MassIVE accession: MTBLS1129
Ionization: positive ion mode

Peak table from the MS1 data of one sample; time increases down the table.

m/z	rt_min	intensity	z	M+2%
681.574	8.21	3.9e3	1	-
312.321	8.21	2.9e3	-	-
707.597	8.21	2.3e3	-	-
460.267	8.21	2.1e3	-	-
383.203	8.22	7.2e3	-	-
399.248	8.22	2.5e3	-	-
421.234	8.22	2.3e3	-	-
651.566	8.23	4.7e3	1	-
445.336	8.23	3.9e3	-	-
496.376	8.23	2.9e3	-	-
384.310	8.25	2.5e3	-	-
450.291	8.25	6.6e3	-	-
719.628	8.26	8.7e3	1	16
560.408	8.26	2.8e3	-	-
327.199	8.26	2.1e3	-	-
516.388	8.27	4.2e3	1	-
147.928	8.27	3.4e3	-	-
428.335	8.28	6.4e3	-	-
305.155	8.28	2.9e3	-	-
242.282	8.29	2.2e3	-	-
319.298	8.29	3.6e3	1	-
217.107	8.30	8.1e3	-	-
494.564	8.30	7.7e3	1	-
666.473	8.30	2.8e3	-	-
516.381	8.31	3.9e3	-	-
568.430	8.31	2.9e3	-	-
190.107	8.31	2.7e3	-	-
399.249	8.31	2.4e3	-	-
236.070	8.31	4.9e3	-	-
230.141	8.31	2.7e3	-	-
713.439	8.31	2.2e3	1	-
757.542	8.32	2.4e3	-	-
229.139	8.33	7.9e3	-	-
242.282	8.34	2.3e3	-	-
362.237	8.35	2.3e3	-	-
640.587	8.35	2.3e3	1	-
220.026	8.35	4.4e3	-	-
568.566	8.35	2.3e3	-	-
384.304	8.35	2.2e3	-	-
610.576	8.36	3.5e3	1	-
757.553	8.36	2.5e3	-	-
272.156	8.36	2.4e3	-	-
735.570	8.36	2.5e3	-	-
796.605	8.36	2.4e3	-	-
828.541	8.36	2.1e3	-	-
149.081	8.37	4.9e3	-	-
312.090	8.37	3.6e3	-	-
218.151	8.37	2.6e3	-	-
341.303	8.37	2.5e3	-	-
757.542	8.38	2.2e3	-	-
633.151	8.39	5.1e3	1	39
371.098	8.39	2.7e3	1	-
828.550	8.40	2.1e3	-	-
271.154	8.40	2.0e3	-	-
171.151	8.41	2.1e3	-	-
229.142	8.42	8.1e3	-	-
284.292	8.43	2.7e3	-	-
820.612	8.44	4.3e3	1	-
833.582	8.45	2.1e3	-	-
776.585	8.45	6.9e3	1	-
229.139	8.46	8.1e3	-	-
737.515	8.47	5.8e3	1	-
567.378	8.48	4.1e3	-	-
693.488	8.49	1.1e4	1	8
721.647	8.50	2.4e3	-	-
280.095	8.50	3.2e3	-	-
332.335	8.51	1.1e4	-	-
280.097	8.51	6.5e3	-	-
316.931	8.51	4.6e3	-	-
366.376	8.51	4.5e3	-	-
167.993	8.51	4.3e3	-	-
382.315	8.51	3.3e3	-	-
225.198	8.51	2.9e3	-	-
132.056	8.51	2.6e3	-	-
247.167	8.51	5.9e3	-	-
236.073	8.51	5.4e3	-	-
230.141	8.51	2.9e3	-	-
672.539	8.51	2.2e3	1	-
522.596	8.52	1.3e4	1	7
217.104	8.52	8.4e3	-	-
685.434	8.52	8.4e3	1	-
628.514	8.52	4.5e3	1	-
471.333	8.52	4.4e3	-	-
812.612	8.52	2.6e3	-	-
584.486	8.52	8.1e3	1	8
427.304	8.52	6.8e3	-	-
607.388	8.52	2.6e3	1	-
540.462	8.53	8.8e3	1	8
512.427	8.53	7.9e3	-	-
474.360	8.53	3.7e3	-	-
735.570	8.54	2.5e3	-	-
709.508	8.55	7.8e3	-	-
236.070	8.55	4.4e3	-	-
893.558	8.55	2.3e3	-	-
229.139	8.56	7.8e3	-	-
242.282	8.56	2.3e3	-	-
851.561	8.56	2.5e3	-	-
560.415	8.56	2.2e3	-	-
271.158	8.58	2.4e3	-	-
371.249	8.59	2.0e3	-	-
229.142	8.59	8.1e3	-	-
167.033	8.59	3.7e3	-	-
280.098	8.59	3.2e3	-	-
429.241	8.60	8.6e3	1	11
121.028	8.60	4.1e3	-	-
357.137	8.60	6.6e3	-	-
638.609	8.60	3.0e3	1	-
190.110	8.60	2.5e3	-	-
217.107	8.61	8.3e3	-	-
261.133	8.62	7.7e3	-	-
217.104	8.62	8.4e3	-	-
152.118	8.63	2.3e3	-	-
401.340	8.65	3.3e3	-	-
236.073	8.65	4.1e3	-	-
248.055	8.65	3.9e3	-	-
218.151	8.65	2.7e3	-	-
459.301	8.67	1.1e4	1	-
481.284	8.67	5.6e3	1	-
403.240	8.67	4.7e3	1	-
347.175	8.67	2.5e3	-	-
504.359	8.67	5.8e3	1	-
306.131	8.67	2.3e3	1	-
445.330	8.68	2.1e3	-	-
280.098	8.69	2.9e3	-	-
830.565	8.71	5.1e3	1	-
280.095	8.71	3.1e3	-	-
229.142	8.73	7.9e3	-	-
282.277	8.75	3.2e3	1	-
235.043	8.75	2.6e3	-	-
303.304	8.76	7.5e3	-	-
282.281	8.76	3.2e3	1	-
270.282	8.76	2.5e3	-	-
254.249	8.76	2.5e3	1	-
550.628	8.77	7.4e3	1	8
805.550	8.83	5.2e3	-	-
804.549	8.85	1.2e4	-	-
149.081	8.85	4.7e3	-	-
217.104	8.86	9.2e3	-	-
441.297	8.87	1.2e4	1	-
419.315	8.87	5.5e3	1	-
270.275	8.87	2.3e3	-	-
270.279	8.91	2.2e3	-	-
230.141	8.92	2.7e3	-	-
520.509	8.93	8.4e3	1	8
560.501	8.94	5.9e3	1	-
270.282	8.94	2.0e3	-	-
218.151	8.94	2.3e3	-	-
217.104	8.95	1.0e4	-	-
226.160	8.96	2.3e3	-	-
191.129	8.98	2.2e3	-	-
133.072	8.98	2.1e3	-	-
175.097	8.99	2.2e3	-	-
220.023	9.00	5.6e3	-	-
190.107	9.00	3.0e3	-	-
332.335	9.00	1.0e4	-	-
393.213	9.00	6.8e3	-	-
310.312	9.00	5.6e3	-	-
280.098	9.00	5.2e3	1	-
316.932	9.00	4.8e3	-	-
382.314	9.00	2.8e3	-	-
189.114	9.01	3.8e3	-	-
226.160	9.01	2.6e3	-	-
242.285	9.01	2.1e3	-	-
425.215	9.02	7.5e3	1	-
621.438	9.02	2.4e3	1	-
229.139	9.02	8.3e3	-	-
147.932	9.03	6.7e3	-	-
217.104	9.03	1.0e4	-	-
218.151	9.04	2.1e3	-	-
149.931	9.06	7.3e3	-	-
433.330	9.06	2.4e3	1	-
766.570	9.06	2.2e3	1	-
455.313	9.07	4.8e3	1	-
229.142	9.08	8.2e3	-	-
354.283	9.08	2.6e3	-	-
245.099	9.08	2.5e3	-	-
270.279	9.09	3.3e3	-	-
164.118	9.10	2.9e3	-	-
247.167	9.13	2.2e3	-	-
229.139	9.15	8.0e3	-	-
806.563	9.18	2.2e3	1	-
664.456	9.19	2.4e3	-	-
784.579	9.19	4.1e3	-	-
270.275	9.19	4.0e3	-	-
102.091	9.20	2.5e3	-	-
354.288	9.24	2.0e3	-	-
664.465	9.26	2.8e3	-	-
217.104	9.26	9.4e3	-	-
758.567	9.29	7.6e3	1	-
230.141	9.29	2.2e3	-	-
229.139	9.30	7.9e3	-	-
366.369	9.30	4.9e3	-	-
366.375	9.31	5.2e3	1	-
664.456	9.34	2.4e3	-	-
780.549	9.35	5.3e3	1	-
340.360	9.35	2.5e3	1	-
217.107	9.39	9.7e3	-	-
220.026	9.39	4.6e3	-	-
354.282	9.40	2.0e3	-	-
664.463	9.43	2.5e3	-	-
236.073	9.46	4.2e3	1	-
664.456	9.46	2.4e3	-	-
429.371	9.46	2.2e3	1	-
312.330	9.50	7.2e3	-	-
310.313	9.50	5.9e3	-	-
167.995	9.50	5.5e3	-	-
366.375	9.50	5.3e3	-	-
132.054	9.50	3.9e3	-	-
225.195	9.50	2.3e3	-	-
122.096	9.50	2.0e3	-	-
229.142	9.51	8.6e3	-	-
236.070	9.51	4.3e3	-	-
810.592	9.51	3.3e3	-	-
788.614	9.51	2.8e3	-	-
230.141	9.51	2.4e3	-	-
217.104	9.53	1.0e4	-	-
190.110	9.55	2.4e3	-	-
236.073	9.61	4.0e3	-	-
280.098	9.61	2.1e3	-	-
577.418	9.71	2.1e3	-	-
788.611	9.73	2.6e3	-	-
429.369	9.75	3.0e3	1	-
229.142	9.75	7.6e3	-	-
429.373	9.76	3.4e3	-	-
218.151	9.78	2.5e3	-	-
229.139	9.79	7.9e3	-	-
354.283	9.82	2.1e3	-	-
850.551	9.82	2.1e3	1	-
230.144	9.84	2.3e3	-	-
190.107	9.87	2.7e3	-	-
416.364	9.90	7.9e3	1	5
190.110	9.90	2.6e3	-	-
415.356	9.90	2.5e3	-	-
280.098	9.90	2.0e3	-	-
230.141	9.94	2.7e3	-	-
788.621	9.96	2.5e3	-	-
332.334	10.00	1.1e4	-	-
280.100	10.00	7.8e3	-	-
312.329	10.00	7.2e3	-	-
310.312	10.00	5.5e3	-	-
167.995	10.00	4.1e3	-	-
218.151	10.01	3.0e3	-	-
236.073	10.01	5.7e3	-	-
220.023	10.02	5.6e3	-	-
577.413	10.03	3.0e3	1	-
850.550	10.03	2.7e3	-	-
354.286	10.03	2.4e3	-	-
784.577	10.03	2.3e3	1	-
621.436	10.03	2.1e3	1	-
97.076	10.03	4.5e3	-	-
788.613	10.03	3.7e3	-	-
230.144	10.03	3.0e3	-	-
229.142	10.04	1.0e4	-	-
137.107	10.04	3.8e3	-	-
176.118	10.10	2.5e3	-	-
722.550	10.11	3.1e3	1	12
190.111	10.11	2.5e3	-	-
788.622	10.12	2.9e3	-	-
664.463	10.14	3.5e3	-	-
362.929	10.14	3.2e3	-	-
162.102	10.15	3.8e3	-	-
109.076	10.15	5.4e3	-	-
229.139	10.16	9.5e3	-	-
558.483	10.16	4.5e3	1	-
518.492	10.16	2.7e3	-	-
138.102	10.17	7.2e3	-	-
788.612	10.17	3.4e3	-	-
664.456	10.17	3.3e3	-	-
245.099	10.17	3.0e3	-	-
472.364	10.17	2.7e3	-	-
621.440	10.18	2.0e3	-	-
242.282	10.18	2.0e3	-	-
489.361	10.19	2.4e3	-	-
124.202	10.19	2.5e3	-	-
230.141	10.20	3.1e3	-	-
428.335	10.20	3.0e3	-	-
280.095	10.20	2.4e3	-	-
111.091	10.20	9.2e3	1	-
190.107	10.20	3.0e3	-	-
280.098	10.20	2.4e3	-	-
229.142	10.22	9.6e3	-	-
445.364	10.22	4.2e3	1	-
147.932	10.22	3.7e3	-	-
204.124	10.22	2.1e3	-	-
664.464	10.23	3.3e3	-	-
139.097	10.23	2.6e3	-	-
123.091	10.24	1.2e4	-	-
229.139	10.27	1.0e4	-	-
185.115	10.33	6.8e3	-	-
760.575	10.41	5.7e3	-	-
664.461	10.41	2.8e3	1	14
136.021	10.42	4.1e3	-	-
110.071	10.43	5.9e3	-	-
220.023	10.43	5.4e3	-	-
229.139	10.44	9.4e3	-	-
164.119	10.49	3.1e3	-	-
152.118	10.49	2.7e3	-	-
230.138	10.50	3.0e3	-	-
141.001	10.50	7.2e3	-	-
280.100	10.50	7.1e3	-	-
312.329	10.50	7.1e3	-	-
393.215	10.50	6.4e3	-	-
167.994	10.50	3.4e3	-	-
316.929	10.50	3.1e3	-	-
150.102	10.51	5.2e3	-	-
274.273	10.51	3.4e3	-	-
166.106	10.51	8.0e3	-	-
126.067	10.51	2.0e3	-	-
100.112	10.52	7.1e3	-	-
757.552	10.54	2.3e3	-	-
126.067	10.55	2.0e3	-	-
663.495	10.55	5.1e3	-	-
757.542	10.56	2.2e3	-	-
754.528	10.56	2.1e3	-	-
437.194	10.57	9.4e3	1	-
768.584	10.57	5.3e3	-	-
338.340	10.57	3.4e3	-	-
220.023	10.57	2.5e3	-	-
642.579	10.57	2.4e3	1	-
588.533	10.58	3.7e3	-	-
199.187	10.58	2.9e3	-	-
359.241	10.58	1.1e4	-	-
326.876	10.58	6.9e3	-	-
229.139	10.58	6.8e3	-	-
301.075	10.58	6.0e3	1	-
441.297	10.58	4.6e3	-	-
425.214	10.58	3.5e3	-	-
243.941	10.58	2.7e3	-	-
191.128	10.58	2.5e3	-	-
605.443	10.58	2.3e3	-	-
121.966	10.59	1.1e4	-	-
713.443	10.59	9.7e3	-	-
123.964	10.59	4.8e3	-	-
447.907	10.59	4.5e3	-	-
204.124	10.59	2.8e3	-	-
561.414	10.59	2.8e3	-	-
649.466	10.59	2.3e3	-	-
576.409	10.59	1.2e4	-	-
532.383	10.59	1.0e4	-	-
524.274	10.59	1.0e4	-	-
918.537	10.59	1.0e4	-	-
620.435	10.59	1.0e4	-	-
148.087	10.59	8.8e3	-	-
163.099	10.59	8.0e3	-	-
189.114	10.59	6.1e3	-	-
432.280	10.59	5.1e3	-	-
708.491	10.59	4.3e3	-	-
213.116	10.59	3.8e3	-	-
749.511	10.60	1.2e4	-	-
858.588	10.60	1.0e4	-	-
666.484	10.60	8.6e3	-	-
544.336	10.60	8.2e3	-	-
306.892	10.60	6.7e3	-	-
722.502	10.60	5.2e3	-	-
327.201	10.60	4.9e3	-	-
721.474	10.60	3.9e3	-	-
803.521	10.60	3.6e3	-	-
859.611	10.60	3.2e3	-	-
385.902	10.60	1.2e4	-	-
870.547	10.60	1.2e4	-	-
791.560	10.60	1.2e4	-	-
309.088	10.60	1.1e4	-	-
764.547	10.60	1.0e4	-	-
328.897	10.60	9.8e3	-	-
729.585	10.60	8.3e3	-	-
522.357	10.60	6.6e3	-	-
785.069	10.60	5.7e3	-	-
743.589	10.60	5.3e3	-	-
805.071	10.60	5.3e3	-	-
765.065	10.60	4.9e3	-	-
520.339	10.60	4.7e3	-	-
854.558	10.60	3.6e3	-	-
784.065	10.60	3.3e3	-	-
438.240	10.60	3.2e3	-	-
213.111	10.60	2.8e3	-	-
848.653	10.60	2.5e3	-	-
788.897	10.61	1.3e4	-	-
736.586	10.61	1.2e4	-	-
319.196	10.61	1.2e4	-	-
425.782	10.61	1.2e4	-	-
605.546	10.61	1.1e4	-	-
410.761	10.61	1.1e4	2	-
257.939	10.61	1.1e4	-	-
331.843	10.61	1.1e4	-	-
800.627	10.61	1.1e4	-	-
490.811	10.61	1.0e4	-	-
364.258	10.61	1.0e4	-	-
730.584	10.61	9.8e3	-	-
361.272	10.61	9.4e3	-	-
794.073	10.61	8.8e3	-	-
406.790	10.61	8.1e3	-	-
751.049	10.61	7.6e3	1	-
776.045	10.61	7.1e3	-	-
738.525	10.61	7.0e3	-	-
461.802	10.61	6.9e3	-	-
385.752	10.61	6.8e3	-	-
478.764	10.61	6.7e3	-	-
240.965	10.61	6.7e3	-	-
216.950	10.61	6.5e3	-	-
382.748	10.61	6.3e3	-	-
